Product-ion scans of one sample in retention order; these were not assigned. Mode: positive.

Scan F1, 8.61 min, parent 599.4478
  (89.0594,8)
  (103.0757,8)
  (113.0745,10)
  (117.0880,15)
  (214.1600,11)
  (215.1663,9)
  (217.1281,20)
  (262.1707,8)
  (264.1746,9)
  (275.1397,9)
  (289.1596,9)
  (301.2143,9)
  (326.2971,11)
  (599.4539,100)

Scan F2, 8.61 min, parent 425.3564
  (81.0698,7)
  (87.0398,8)
  (121.1027,5)
  (125.0495,8)
  (135.1167,6)
  (165.0834,9)
  (252.2328,5)
  (287.2305,6)
  (325.1230,9)
  (336.3281,5)
  (381.2576,6)
  (395.4206,8)
  (425.3605,100)

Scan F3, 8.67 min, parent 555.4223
  (83.0864,7)
  (116.0805,6)
  (133.0850,6)
  (177.1103,5)
  (204.0141,7)
  (296.2545,5)
  (327.1976,9)
  (338.9876,5)
  (356.3173,6)
  (455.0784,5)
  (553.2889,11)
  (553.5292,6)
  (553.8574,6)
  (555.4233,100)

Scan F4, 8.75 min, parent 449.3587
  (97.1018,3)
  (98.9820,10)
  (127.1415,4)
  (133.0846,4)
  (141.0531,3)
  (167.0988,3)
  (172.1119,4)
  (177.1180,3)
  (185.1116,4)
  (225.0537,4)
  (249.0741,3)
  (302.2981,3)
  (318.2069,3)
  (449.3618,100)

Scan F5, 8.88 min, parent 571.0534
  (84.0417,14)
  (108.0867,16)
  (117.0977,15)
  (146.1127,14)
  (167.1038,14)
  (175.1559,16)
  (233.1790,33)
  (261.1861,17)
  (480.2942,14)
  (534.9979,20)
  (568.5596,41)
  (569.3219,44)
  (569.4481,63)
  (571.0554,100)

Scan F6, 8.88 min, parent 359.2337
  (105.0684,94)
  (146.9065,67)
  (191.9079,64)
  (214.1402,75)
  (255.1220,47)
  (264.2438,67)
  (296.1226,78)
  (309.8867,67)
  (315.3462,69)
  (339.3516,44)
  (341.2504,56)
  (357.1866,100)
  (357.2501,56)

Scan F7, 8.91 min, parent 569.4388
  (146.1112,16)
  (175.1142,9)
  (248.0840,9)
  (282.2811,23)
  (299.3041,11)
  (310.3168,18)
  (311.3008,13)
  (328.3330,11)
  (508.0192,11)
  (566.5544,15)
  (567.3931,11)
  (567.4861,10)
  (567.5615,11)
  (569.4412,100)

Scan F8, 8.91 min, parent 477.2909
  (87.0412,9)
  (98.9833,100)
  (116.9933,17)
  (237.1870,9)
  (253.0450,14)
  (267.0977,11)
  (267.1741,25)
  (311.1284,9)
  (365.1678,28)
  (421.2352,11)
  (435.3628,20)
  (474.3144,10)
  (475.2940,17)
  (475.3468,9)

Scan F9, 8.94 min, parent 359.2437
  (153.0039,47)
  (161.1288,45)
  (165.1100,27)
  (166.1032,36)
  (169.1009,33)
  (170.0380,31)
  (189.1108,31)
  (261.1802,34)
  (285.9644,37)
  (339.3260,19)
  (357.1933,25)
  (357.2593,100)

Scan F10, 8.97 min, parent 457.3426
  (137.0084,7)
  (161.1165,7)
  (165.0893,8)
  (175.0568,8)
  (190.9117,11)
  (283.2694,10)
  (325.2833,8)
  (438.4339,8)
  (439.3923,8)
  (439.4432,7)
  (440.4228,7)
  (455.2928,9)
  (455.3719,9)
  (457.3429,100)

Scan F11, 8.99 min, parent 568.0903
  (99.0811,20)
  (117.0892,65)
  (175.1352,21)
  (216.8168,11)
  (230.1355,11)
  (230.9813,11)
  (233.1748,12)
  (282.2784,100)
  (283.2797,15)
  (291.2191,14)
  (310.3110,41)
  (565.5677,46)
  (566.2922,11)
  (566.5760,20)

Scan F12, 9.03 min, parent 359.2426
  (124.1195,3)
  (185.1156,3)
  (187.1526,2)
  (190.9060,4)
  (192.9479,2)
  (221.1256,2)
  (225.0842,3)
  (245.1387,5)
  (263.1976,3)
  (272.2957,3)
  (357.1806,7)
  (357.2529,6)
  (359.2397,100)

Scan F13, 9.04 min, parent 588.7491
  (81.0304,38)
  (137.0961,40)
  (157.1046,38)
  (185.0088,38)
  (186.1208,40)
  (227.9254,47)
  (238.1734,39)
  (247.8273,39)
  (270.2028,38)
  (310.3213,60)
  (558.0130,70)
  (567.5587,54)
  (585.4698,42)
  (586.0497,100)

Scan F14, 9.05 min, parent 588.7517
  (103.0719,28)
  (117.0898,100)
  (175.1299,33)
  (186.1217,58)
  (215.1440,26)
  (244.1640,23)
  (309.3318,28)
  (310.3117,25)
  (423.6797,32)
  (447.2896,28)
  (558.0078,31)
  (585.5125,29)
  (585.5592,25)
  (586.0377,58)

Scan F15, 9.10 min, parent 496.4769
  (98.9834,100)
  (236.2324,13)
  (250.2567,69)
  (267.1696,20)
  (271.2446,12)
  (327.0841,11)
  (341.0087,13)
  (435.2925,12)
  (435.3633,23)
  (457.3463,14)
  (458.3416,15)
  (478.4554,35)
  (479.4706,16)
  (494.5695,36)

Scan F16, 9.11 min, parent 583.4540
  (87.0438,19)
  (117.0935,20)
  (165.0880,11)
  (264.2666,18)
  (267.1762,13)
  (280.2663,18)
  (280.3044,11)
  (298.2735,11)
  (487.3296,16)
  (495.3159,16)
  (563.5481,18)
  (564.5698,24)
  (580.5032,12)
  (583.4557,100)

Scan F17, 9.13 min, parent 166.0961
  (83.0634,3)
  (85.0402,4)
  (109.1004,5)
  (120.0846,4)
  (124.0870,73)
  (125.0696,15)
  (126.0757,3)
  (140.0846,4)
  (148.0688,4)
  (149.0787,5)
  (166.0972,100)

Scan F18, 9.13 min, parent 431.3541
  (85.1007,6)
  (98.9831,100)
  (116.9932,6)
  (145.1022,5)
  (152.1525,4)
  (165.0898,16)
  (167.0690,19)
  (268.9687,6)
  (303.1473,5)
  (309.3256,4)
  (429.2786,8)
  (429.3226,6)
  (429.3829,12)
  (431.3533,19)

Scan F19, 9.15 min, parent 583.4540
  (87.0447,12)
  (98.9837,11)
  (117.0881,8)
  (148.0883,8)
  (175.1359,12)
  (177.1194,8)
  (206.9736,9)
  (227.8068,8)
  (283.2793,8)
  (310.3086,9)
  (508.8722,13)
  (557.9990,8)
  (580.2479,11)
  (583.4548,100)

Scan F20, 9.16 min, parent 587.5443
  (117.0890,19)
  (155.1261,6)
  (163.1124,7)
  (175.1132,7)
  (175.1360,16)
  (176.1332,11)
  (233.1700,12)
  (243.1767,6)
  (290.9262,6)
  (350.2546,7)
  (363.0519,7)
  (582.3902,7)
  (584.4571,20)
  (587.5518,100)

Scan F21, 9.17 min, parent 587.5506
  (101.0934,6)
  (108.0876,8)
  (117.0892,10)
  (146.1125,6)
  (175.1329,26)
  (176.1224,6)
  (177.1363,4)
  (299.1395,7)
  (380.7859,4)
  (523.3839,5)
  (558.0205,5)
  (585.4579,6)
  (586.0403,16)
  (587.5454,100)

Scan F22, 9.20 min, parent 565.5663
  (281.2942,9)
  (282.2791,58)
  (283.2824,15)
  (299.3051,15)
  (300.3123,1)
  (309.3265,9)
  (310.3104,50)
  (311.3129,12)
  (312.3145,3)
  (327.3368,8)
  (328.3424,3)
  (547.5568,2)
  (565.5668,100)

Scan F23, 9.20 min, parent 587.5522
  (87.0424,4)
  (117.0900,8)
  (137.0992,4)
  (146.1099,5)
  (153.0527,3)
  (173.1129,3)
  (175.1332,17)
  (233.1768,4)
  (264.2191,3)
  (371.2263,3)
  (542.3854,3)
  (585.4639,3)
  (585.5320,3)
  (587.5455,100)

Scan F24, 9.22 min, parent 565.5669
  (281.2938,12)
  (282.2798,62)
  (283.2825,12)
  (299.3059,14)
  (300.3057,2)
  (309.3255,13)
  (310.3113,58)
  (311.3141,15)
  (312.3180,2)
  (327.3354,15)
  (328.3388,2)
  (329.3455,1)
  (565.5677,100)

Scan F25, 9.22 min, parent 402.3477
  (123.1175,5)
  (137.0590,36)
  (138.0589,5)
  (139.0695,5)
  (161.0952,5)
  (162.9055,5)
  (164.0886,6)
  (177.0896,28)
  (179.1019,5)
  (235.0924,6)
  (382.4030,5)
  (400.3052,8)
  (400.4132,11)
  (402.3462,100)

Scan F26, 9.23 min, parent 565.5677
  (281.2955,13)
  (282.2789,71)
  (283.2812,13)
  (299.3061,16)
  (300.3099,3)
  (309.3257,12)
  (310.3109,66)
  (311.3139,19)
  (327.3368,14)
  (328.3378,4)
  (565.5668,100)

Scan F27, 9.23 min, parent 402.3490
  (113.1344,5)
  (123.0421,5)
  (137.0608,29)
  (138.0594,8)
  (150.1056,6)
  (177.0924,19)
  (249.1906,5)
  (302.8214,5)
  (352.3946,7)
  (399.2687,7)
  (400.2708,6)
  (400.3073,6)
  (400.4210,15)
  (402.3492,100)

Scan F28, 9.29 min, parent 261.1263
  (149.0725,3)
  (153.1056,3)
  (175.0958,4)
  (177.1486,3)
  (217.0840,3)
  (245.0815,3)
  (245.1401,3)
  (259.1142,4)
  (261.1299,100)

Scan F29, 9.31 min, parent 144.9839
  (85.0358,4)
  (86.0477,3)
  (104.0448,16)
  (121.9652,100)
  (131.9591,19)

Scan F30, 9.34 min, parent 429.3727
  (136.0825,8)
  (149.1342,8)
  (158.1051,8)
  (165.0877,42)
  (167.0711,9)
  (173.0955,8)
  (173.1339,10)
  (177.1309,13)
  (190.8996,7)
  (201.1256,9)
  (206.1295,7)
  (353.2648,8)
  (427.3015,83)
  (429.3731,100)

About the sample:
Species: Homo sapiens
Mass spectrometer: maXis
Study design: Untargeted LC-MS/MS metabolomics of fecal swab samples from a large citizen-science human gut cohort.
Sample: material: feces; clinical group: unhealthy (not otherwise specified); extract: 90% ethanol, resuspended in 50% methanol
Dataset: AmericanGut3K dataset
